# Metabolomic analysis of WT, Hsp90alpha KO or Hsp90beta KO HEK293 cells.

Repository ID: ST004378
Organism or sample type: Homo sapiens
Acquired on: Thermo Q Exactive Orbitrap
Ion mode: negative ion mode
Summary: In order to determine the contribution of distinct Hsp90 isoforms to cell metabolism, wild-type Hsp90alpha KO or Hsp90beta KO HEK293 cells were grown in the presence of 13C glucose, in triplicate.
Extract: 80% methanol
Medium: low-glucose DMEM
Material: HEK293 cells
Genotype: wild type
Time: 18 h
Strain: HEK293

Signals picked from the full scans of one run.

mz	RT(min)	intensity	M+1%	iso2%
221.053	9.45	4.2e6	-	-
223.050	9.45	1.4e6	-	-
248.072	9.45	6.6e5	-	-
217.030	9.45	5.5e5	7	-
350.122	9.45	3.9e5	6	-
118.041	9.49	4.9e5	-	-
88.040	9.51	3.4e6	-	-
212.065	9.51	1.5e6	7	-
188.021	9.53	5.1e5	-	-
149.045	9.53	5.0e5	-	-
316.117	9.55	7.7e5	11	-
101.024	9.55	6.3e5	6	-
138.020	9.57	3.8e6	-	-
316.134	9.57	1.0e6	4	-
130.051	9.59	3.9e6	6	-
283.114	9.59	3.3e6	8	1
316.145	9.59	1.9e6	5	2
121.029	9.59	8.1e5	-	-
310.126	9.59	7.7e5	11	7
130.062	9.65	1.9e7	4	-
261.132	9.65	1.8e6	9	-
392.201	9.65	8.1e5	12	-
88.040	9.67	1.0e7	-	-
135.030	9.69	9.0e5	-	-
128.035	9.71	3.4e6	-	-
131.046	9.71	6.1e5	-	-
127.051	9.73	1.2e6	6	-
121.030	9.73	8.2e5	7	-
139.043	9.75	1.6e6	-	-
249.120	9.75	7.8e5	11	-
118.046	9.75	7.1e5	-	-
138.020	9.77	3.9e6	-	-
271.102	9.79	2.2e6	10	-
112.986	9.79	2.0e6	-	-
91.050	9.79	9.2e5	-	-
118.051	9.81	1.1e8	5	1
304.134	9.81	1.6e7	4	2
298.114	9.81	5.9e6	11	2
303.131	9.81	8.6e5	-	-
307.114	9.81	7.9e5	11	-
101.024	9.81	6.3e5	-	-
154.062	9.83	3.0e7	6	1
88.040	9.83	1.1e7	3	1
74.025	9.83	2.1e6	-	-
340.145	9.83	1.8e6	10	-
72.009	9.83	1.6e6	3	-
179.056	9.83	1.4e6	8	-
334.126	9.83	7.4e5	13	-
309.132	9.83	4.6e5	13	-
135.030	9.85	9.2e6	11	-
185.076	9.85	3.6e6	-	-
128.035	9.85	3.4e6	-	-
259.091	9.85	1.9e6	-	-
91.050	9.85	1.2e6	-	-
116.072	9.85	1.2e6	-	-
138.040	9.85	8.1e5	-	-
295.102	9.85	7.6e5	12	-
167.066	9.85	5.5e5	-	-
123.048	9.85	5.0e5	-	-
331.113	9.85	4.2e5	-	-
139.043	9.87	3.7e6	-	-
92.034	9.87	2.4e6	-	-
245.097	9.87	7.6e5	-	-
200.054	9.89	1.1e6	6	-
287.052	9.89	1.1e6	11	4
249.052	9.93	5.2e5	-	-
111.020	9.93	4.2e5	-	-
294.096	9.95	1.2e6	-	-
288.076	9.95	4.5e5	-	-
245.043	9.97	1.2e7	6	1
239.014	9.97	4.1e5	-	-
255.009	9.99	6.4e5	-	-
145.062	10.01	1.6e6	-	-
130.087	10.01	1.5e6	-	-
450.129	10.01	5.9e5	18	-
155.002	10.01	5.5e5	-	-
310.091	10.01	4.1e5	-	-
89.024	10.03	4.6e6	-	-
138.020	10.03	4.0e6	-	-
320.092	10.03	3.9e6	-	-
108.013	10.03	3.2e6	3	5
271.004	10.05	2.0e6	-	-
445.107	10.05	1.4e6	14	8
126.012	10.09	5.2e5	-	-
591.141	10.09	4.4e5	18	-
466.123	10.11	9.9e6	16	2
401.130	10.11	2.5e6	15	3
341.109	10.11	2.0e6	13	2
411.139	10.11	3.9e5	-	-
135.030	10.13	1.8e6	-	-
249.022	10.15	1.4e7	4	8
138.020	10.15	3.9e6	-	-
499.051	10.15	1.8e6	11	14
216.088	10.15	1.8e6	8	-
92.034	10.15	1.4e6	-	-
624.071	10.15	7.5e5	16	24
172.098	10.15	6.6e5	-	-
749.094	10.15	5.5e5	23	35
321.096	10.15	5.1e5	-	-
874.114	10.15	5.0e5	30	29
220.050	10.15	4.7e5	-	-
193.082	10.15	4.5e5	-	-
145.062	10.17	2.6e8	-	-
377.085	10.17	4.7e7	13	30
221.053	10.17	7.8e6	-	-
286.124	10.17	6.5e6	5	2
96.970	10.17	4.8e6	-	-
215.033	10.17	3.1e6	8	31
280.104	10.17	2.6e6	11	-
223.050	10.17	2.5e6	-	-
130.062	10.17	1.6e6	3	3
98.967	10.17	1.4e6	-	-
270.077	10.17	1.2e6	-	-
165.040	10.17	8.3e5	-	-
166.039	10.17	6.7e5	-	-
162.068	10.17	4.6e5	-	-
285.121	10.17	4.2e5	-	-
322.100	10.17	3.9e5	-	-
124.007	10.19	1.3e8	0	6
181.038	10.19	1.1e7	-	-
127.051	10.19	6.5e6	-	-
125.011	10.19	3.4e6	-	-
381.108	10.19	2.0e6	-	-
125.007	10.19	1.2e6	-	-
79.957	10.19	8.5e5	-	-
275.054	10.19	6.5e5	12	47
159.984	10.19	6.4e5	-	-
125.004	10.19	6.3e5	-	-
256.113	10.19	4.7e5	-	-
183.035	10.21	4.5e6	6	-
125.036	10.21	6.3e5	-	-
70.946	10.21	5.5e5	-	-
145.062	10.23	2.9e8	0	1
146.065	10.23	1.7e7	15	2
127.051	10.23	7.7e6	6	1
140.976	10.23	1.2e6	-	-
109.041	10.23	5.0e5	-	-
128.035	10.27	7.3e6	-	-
94.991	10.27	2.4e6	-	-
70.946	10.27	1.3e6	-	-
142.973	10.27	1.2e6	-	-
96.988	10.27	9.7e5	-	-
193.979	10.27	8.9e5	-	-
182.042	10.27	7.6e5	15	-
87.973	10.27	7.1e5	-	-
145.070	10.27	7.0e5	-	-
89.970	10.27	6.0e5	-	-
197.973	10.27	5.8e5	-	-
152.996	10.27	4.5e5	-	-
72.943	10.29	1.2e6	-	-
195.976	10.29	1.1e6	-	-
145.015	10.29	4.4e5	-	-
131.046	10.33	7.3e5	-	-
80.975	10.35	4.8e5	-	-
308.099	10.37	9.1e5	-	-
128.035	10.39	6.5e6	-	-
112.986	10.39	3.3e6	-	-
130.889	10.39	4.2e5	15	37
94.925	10.41	8.6e5	-	-
144.870	10.43	4.4e5	-	-
146.867	10.43	4.3e5	-	-
168.043	10.45	8.1e6	5	-
74.025	10.45	3.7e6	-	-
204.020	10.45	1.1e6	-	-
206.017	10.45	3.9e5	-	-
154.062	10.47	3.8e6	-	-
176.056	10.47	1.0e6	8	-
94.925	10.47	8.3e5	-	-
331.072	10.47	7.2e5	12	-
321.049	10.47	4.3e5	19	15
183.963	10.47	4.1e5	-	-
131.046	10.49	1.4e7	6	5
181.966	10.49	1.1e6	-	-
113.036	10.49	9.2e5	-	-
80.917	10.49	7.9e5	-	-
110.001	10.49	6.5e5	-	-
112.999	10.49	6.0e5	-	-
167.023	10.49	5.1e5	-	-
128.035	10.51	6.5e6	-	-
78.919	10.51	7.9e5	-	-
225.099	10.51	5.6e5	11	-
74.025	10.55	6.5e6	3	4
88.004	10.55	9.8e5	-	-
698.088	10.57	2.7e6	25	38
703.105	10.57	4.0e5	26	37
104.035	10.59	1.3e7	-	-
321.130	10.59	1.0e6	-	-
662.108	10.59	9.8e5	23	-
195.051	10.61	9.5e6	6	1
214.049	10.61	1.6e6	7	-
576.033	10.61	9.5e5	-	-
540.054	10.61	9.5e5	20	11
720.070	10.61	4.4e5	25	34
104.035	10.63	3.1e7	-	-
174.088	10.63	1.5e6	-	-
313.135	10.67	7.0e6	6	2
349.112	10.67	1.6e6	7	29
318.076	10.67	8.9e5	-	-
142.009	10.67	7.2e5	-	-
132.946	10.67	6.0e5	-	-
